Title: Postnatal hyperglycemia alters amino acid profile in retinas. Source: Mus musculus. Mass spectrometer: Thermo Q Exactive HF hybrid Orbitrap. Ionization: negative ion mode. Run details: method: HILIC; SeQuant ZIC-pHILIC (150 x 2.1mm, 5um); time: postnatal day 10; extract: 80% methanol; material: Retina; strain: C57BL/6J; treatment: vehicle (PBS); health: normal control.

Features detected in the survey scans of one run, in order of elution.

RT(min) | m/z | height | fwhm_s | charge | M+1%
9.05 | 371.0829 | 8.6e4 | 14 | 1 | 16
9.05 | 366.0664 | 7.2e4 | 18 | 1 | 13
9.05 | 320.0365 | 4.5e4 | 13 | - | -
9.05 | 93.0177 | 3.0e4 | 5 | - | -
9.07 | 344.0585 | 1.1e5 | 19 | 1 | 11
9.07 | 565.1762 | 7.4e4 | 13 | 1 | 20
9.07 | 119.0337 | 4.4e4 | 15 | - | -
9.07 | 587.1584 | 3.9e4 | 15 | 1 | 25
9.07 | 91.0289 | 3.8e4 | 25 | - | -
9.07 | 94.9959 | 3.7e4 | 18 | - | -
9.07 | 609.1405 | 2.1e4 | 16 | - | -
9.07 | 456.1009 | 1.5e4 | 16 | - | -
9.09 | 105.0181 | 9.3e4 | 13 | - | -
9.09 | 131.0450 | 4.0e4 | 14 | - | -
9.12 | 88.0392 | 8.3e4 | 17 | - | -
9.12 | 232.0643 | 4.0e4 | 14 | - | -
9.12 | 341.0723 | 3.3e4 | 13 | - | -
9.14 | 212.0227 | 1.3e5 | 15 | 1 | 5
9.14 | 93.0177 | 3.3e4 | 25 | - | -
9.16 | 277.0860 | 1.2e5 | 14 | 1 | 10
9.16 | 118.9171 | 8.1e4 | 9 | - | -
9.16 | 145.0509 | 5.3e4 | 13 | - | -
9.16 | 131.0352 | 3.4e4 | 15 | - | -
9.16 | 245.0427 | 2.6e4 | 17 | - | -
9.16 | 253.0310 | 2.5e4 | 36 | - | -
9.16 | 120.0556 | 2.2e4 | 18 | - | -
9.16 | 419.1295 | 1.9e4 | 12 | - | -
9.16 | 145.0607 | 1.8e4 | 18 | - | -
9.19 | 236.0042 | 1.0e5 | 23 | 1 | 7
9.19 | 154.0474 | 3.4e4 | 13 | - | -
9.19 | 288.0210 | 3.0e4 | 13 | - | -
9.19 | 136.0505 | 2.8e4 | 17 | - | -
9.19 | 260.0125 | 2.4e4 | 11 | - | -
9.19 | 124.0504 | 2.2e4 | 31 | - | -
9.19 | 238.0303 | 2.0e4 | 11 | - | -
9.21 | 116.9273 | 6.7e4 | 27 | - | -
9.21 | 94.9628 | 3.6e4 | 11 | - | -
9.21 | 222.0435 | 3.3e4 | 18 | - | -
9.21 | 177.0395 | 3.3e4 | 24 | - | -
9.21 | 485.1403 | 1.8e4 | 14 | - | -
9.21 | 89.0081 | 1.6e4 | 11 | - | -
9.23 | 306.0828 | 4.2e4 | 14 | - | -
9.23 | 208.9851 | 2.8e4 | 43 | - | -
9.23 | 210.0432 | 2.0e4 | 11 | - | -
9.23 | 288.0722 | 1.6e4 | 16 | - | -
9.26 | 301.1402 | 1.7e4 | 17 | - | -
9.26 | 317.1116 | 1.7e4 | 13 | - | -
9.28 | 189.0395 | 1.4e5 | 14 | 1 | 9
9.28 | 308.0126 | 4.6e4 | 13 | - | -
9.28 | 122.9746 | 4.4e4 | 86 | - | -
9.28 | 114.0770 | 3.6e4 | 8 | - | -
9.28 | 378.1040 | 1.7e4 | 23 | - | -
9.31 | 242.0405 | 1.3e5 | 25 | 1 | 10
9.31 | 226.0384 | 1.0e5 | 26 | - | -
9.31 | 463.1582 | 1.9e4 | 16 | - | -
9.33 | 216.0983 | 1.6e4 | 20 | - | -
9.33 | 88.0028 | 1.5e4 | 29 | - | -
9.35 | 187.1079 | 1.3e5 | 13 | 1 | 10
9.35 | 270.0650 | 3.1e4 | 16 | - | -
9.35 | 427.0860 | 2.8e4 | 21 | - | -
9.35 | 608.1610 | 2.2e4 | 16 | - | -
9.37 | 405.1041 | 1.5e5 | 20 | 1 | 19
9.37 | 167.0122 | 1.4e5 | 13 | - | -
9.37 | 180.0230 | 8.2e4 | 10 | 1 | 12
9.37 | 225.0544 | 4.5e4 | 43 | - | -
9.37 | 371.1094 | 3.6e4 | 20 | - | -
9.37 | 432.0090 | 2.4e4 | 14 | - | -
9.37 | 360.1047 | 2.2e4 | 14 | - | -
9.37 | 140.9852 | 2.2e4 | 49 | - | -
9.37 | 221.0594 | 2.1e4 | 12 | - | -
9.37 | 276.0541 | 1.9e4 | 21 | - | -
9.37 | 300.0252 | 1.9e4 | 17 | - | -
9.37 | 166.0169 | 1.8e4 | 16 | - | -
9.37 | 175.0601 | 1.8e4 | 17 | - | -
9.37 | 91.0386 | 1.7e4 | 6 | - | -
9.37 | 258.9207 | 1.7e4 | 109 | - | -
9.40 | 189.0032 | 1.1e5 | 47 | 1 | 8
9.40 | 180.1102 | 7.5e4 | 7 | - | -
9.40 | 170.9960 | 5.7e4 | 21 | - | -
9.40 | 382.1208 | 5.2e4 | 18 | - | -
9.40 | 131.0351 | 4.5e4 | 7 | - | -
9.40 | 133.0508 | 3.2e4 | 7 | - | -
9.40 | 415.1314 | 3.0e4 | 18 | - | -
9.40 | 364.1102 | 2.9e4 | 20 | - | -
9.40 | 701.3216 | 2.1e4 | 14 | - | -
9.40 | 124.0062 | 1.9e4 | 13 | - | -
9.40 | 278.0813 | 1.7e4 | 14 | - | -
9.40 | 594.2110 | 1.7e4 | 14 | - | -
9.40 | 114.0185 | 1.5e4 | 22 | - | -
9.40 | 235.1698 | 1.5e4 | 177 | - | -
9.43 | 151.0601 | 1.3e5 | 17 | 1 | 6
9.43 | 586.1787 | 1.2e5 | 13 | 1 | 36
9.43 | 180.0214 | 1.1e5 | 10 | 1 | 9
9.43 | 132.0291 | 1.0e5 | 14 | - | -
9.43 | 265.0439 | 7.5e4 | 16 | - | -
9.43 | 132.0556 | 7.3e4 | 7 | - | -
9.43 | 145.0509 | 5.7e4 | 7 | - | -
9.43 | 163.0616 | 4.4e4 | 9 | - | -
9.43 | 596.2058 | 4.2e4 | 13 | - | -
9.43 | 148.0505 | 3.4e4 | 7 | - | -
